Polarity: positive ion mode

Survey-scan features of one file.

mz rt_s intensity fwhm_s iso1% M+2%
718.738 924 1.4e1 4 - -
715.195 924 1.2e1 4 - -
178.991 924 9.1e0 6 - -
510.514 924 2.7e1 8 - -
286.915 924 2.0e1 9 - -
496.506 924 1.8e1 6 - -
659.629 924 1.4e1 5 - -
483.462 924 1.3e1 3 - -
149.028 924 1.2e1 3 - -
514.521 924 1.0e1 4 - -
590.565 925 2.8e1 8 - -
664.662 925 2.4e1 4 - -
313.908 925 1.5e1 3 - -
534.504 925 2.8e1 5 - -
636.655 925 2.0e1 4 - -
540.546 926 2.9e1 4 - -
494.472 926 1.3e1 5 - -
112.088 926 9.1e0 11 - -
646.634 926 1.8e1 7 - -
101.967 926 1.0e1 6 - -
698.653 926 8.1e0 4 - -
145.958 927 3.6e1 6 - -
568.580 927 2.4e1 6 - -
136.025 927 1.1e1 7 - -
552.561 927 3.5e1 4 - -
522.507 927 3.1e1 12 - -
532.500 927 1.8e1 3 - -
628.582 927 1.5e1 10 - -
383.281 927 8.7e0 4 - -
584.496 927 8.1e0 4 - -
185.999 928 9.1e0 5 - -
574.540 928 2.3e1 6 - -
630.606 928 1.9e1 4 - -
241.891 928 1.8e1 4 - -
541.562 928 1.4e1 4 - -
182.191 928 1.3e1 4 - -
665.696 928 9.1e0 4 - -
590.573 929 2.5e1 4 - -
512.521 929 2.1e1 4 - -
111.908 929 8.1e0 4 - -
509.488 929 1.0e1 4 - -
662.654 930 1.9e1 5 - -
605.597 930 1.6e1 6 - -
927.255 930 1.1e1 7 - -
167.995 930 1.1e1 5 - -
652.665 931 1.7e1 4 - -
102.131 931 1.6e1 13 - -
612.644 931 1.3e1 4 - -
562.545 931 3.7e1 15 - -
536.522 931 3.6e1 7 - -
145.960 931 3.3e1 9 - -
576.552 931 3.1e1 9 - -
688.684 931 1.9e1 4 - -
147.936 931 5.1e0 8 - -
592.589 932 2.6e1 7 - -
579.576 932 1.9e1 5 - -
484.494 932 1.8e1 4 - -
468.459 932 1.2e1 5 - -
667.678 932 1.1e1 5 - -
147.945 932 9.1e0 5 - -
674.659 932 2.3e1 4 - -
614.557 932 1.6e1 4 - -
575.542 932 1.4e1 6 - -
552.550 933 3.8e1 5 - -
524.512 933 3.6e1 6 - -
551.536 933 2.1e1 6 - -
511.501 933 1.4e1 8 - -
149.030 933 1.0e1 6 - -
125.974 933 8.1e0 4 - -
606.594 933 3.4e1 5 - -
632.609 933 2.1e1 3 - -
137.971 933 1.9e1 6 - -
670.639 933 1.7e1 3 - -
571.602 933 7.4e0 5 - -
165.996 934 2.7e1 5 - -
598.520 934 1.5e1 5 - -
101.963 934 1.3e1 3 - -
391.287 934 1.1e1 4 - -
536.528 934 3.9e1 13 - -
138.978 934 2.1e1 6 - -
562.533 935 3.4e1 6 - -
608.611 935 3.1e1 4 - -
568.590 935 2.6e1 7 - -
593.594 935 2.1e1 6 - -
656.616 935 1.8e1 3 - -
103.961 935 2.2e1 10 - -
494.475 935 1.6e1 6 - -
692.689 935 1.5e1 10 - -
666.698 935 1.4e1 8 - -
534.522 936 2.0e1 6 - -
660.647 936 1.9e1 3 - -
647.638 936 1.7e1 8 - -
673.632 936 1.6e1 4 - -
715.215 936 1.5e1 5 - -
505.266 936 8.6e0 6 - -
510.503 936 3.4e1 5 - -
223.994 936 3.3e1 6 - -
618.603 936 2.8e1 3 - -
539.546 936 2.2e1 4 - -
565.564 936 1.9e1 5 - -
544.500 936 1.9e1 3 - -
682.641 936 9.1e0 4 - -
632.619 937 2.5e1 4 - -
553.560 937 2.4e1 4 - -
672.641 937 1.8e1 7 - -
313.280 937 1.7e1 3 - -
535.512 937 1.6e1 5 - -
468.456 937 1.4e1 4 - -
649.661 937 1.2e1 5 - -
790.618 937 6.1e0 4 - -
142.102 937 4.1e0 3 - -
524.521 937 3.7e1 4 - -
616.583 937 2.4e1 3 - -
453.791 937 2.1e1 4 - -
301.149 937 1.3e1 6 - -
601.552 937 1.2e1 5 - -
284.917 938 3.5e1 21 - -
554.568 938 3.4e1 3 - -
588.557 938 2.7e1 19 - -
102.132 938 2.3e1 13 - -
522.516 938 2.2e1 9 - -
684.626 938 1.8e1 4 - -
100.959 938 1.3e1 8 - -
113.519 938 9.1e0 12 - -
650.662 938 2.9e1 6 - -
630.599 938 2.3e1 5 - -
644.621 938 1.7e1 5 - -
170.105 938 9.1e0 4 - -
580.581 939 3.1e1 14 - -
617.598 939 1.7e1 6 - -
665.663 939 1.3e1 3 - -
550.536 939 3.6e1 6 - -
146.983 939 3.2e1 12 - -
165.992 939 2.9e1 3 - -
715.200 939 1.7e1 5 - -
498.515 939 1.6e1 5 - -
246.888 939 9.5e0 5 - -
721.682 939 6.7e0 5 - -
620.627 940 3.1e1 6 - -
648.647 940 3.1e1 4 - -
142.991 940 2.0e1 4 - -
453.802 940 1.6e1 6 - -
555.579 940 1.1e1 3 - -
145.961 940 2.8e1 4 - -
526.536 940 2.6e1 9 - -
546.501 940 1.9e1 7 - -
506.476 940 1.5e1 10 - -
100.963 940 1.1e1 9 - -
486.498 940 9.9e0 7 - -
456.463 940 9.1e0 3 - -
548.517 941 3.4e1 16 - -
136.026 941 9.1e0 3 - -
508.495 941 2.6e1 4 - -
637.649 941 2.3e1 5 - -
579.576 941 2.1e1 3 - -
610.620 942 2.8e1 5 - -
559.522 942 1.3e1 4 - -
669.610 942 8.1e0 5 - -
621.625 942 2.4e1 4 - -
651.664 942 1.3e1 7 - -
716.201 942 1.1e1 9 - -
117.965 942 1.0e1 3 - -
340.355 942 7.2e0 5 - -
675.679 943 1.3e1 5 - -
643.602 943 1.3e1 4 - -
568.586 943 3.3e1 4 - -
165.995 943 2.3e1 5 - -
603.562 943 2.0e1 7 - -
537.519 943 1.6e1 3 - -
114.018 943 1.2e1 5 - -
659.635 943 1.2e1 3 - -
665.672 943 1.1e1 6 - -
746.739 943 7.1e0 3 - -
615.581 944 1.6e1 10 - -
672.654 944 1.5e1 7 - -
530.481 944 1.2e1 6 - -
185.996 944 7.1e0 4 - -
843.558 944 5.1e0 4 - -
636.648 944 3.1e1 6 - -
617.582 944 1.9e1 4 - -
689.695 944 1.6e1 6 - -
682.659 944 1.5e1 4 - -
273.254 944 1.3e1 7 - -
584.606 944 1.2e1 4 - -
693.706 944 9.1e0 4 - -
102.098 944 8.1e0 7 - -
664.690 945 2.7e1 7 - -
273.174 945 2.0e1 6 - -
927.247 945 1.9e1 6 - -
582.604 945 3.3e1 6 - -
631.604 945 1.7e1 6 - -
110.022 945 1.1e1 11 - -
618.604 946 3.3e1 8 - -
630.599 946 2.3e1 4 - -
673.647 946 1.2e1 8 - -
533.479 946 1.2e1 3 - -
149.025 946 9.1e0 6 - -
138.980 946 2.0e1 3 - -
508.492 946 1.9e1 3 - -
115.966 946 1.9e1 4 - -
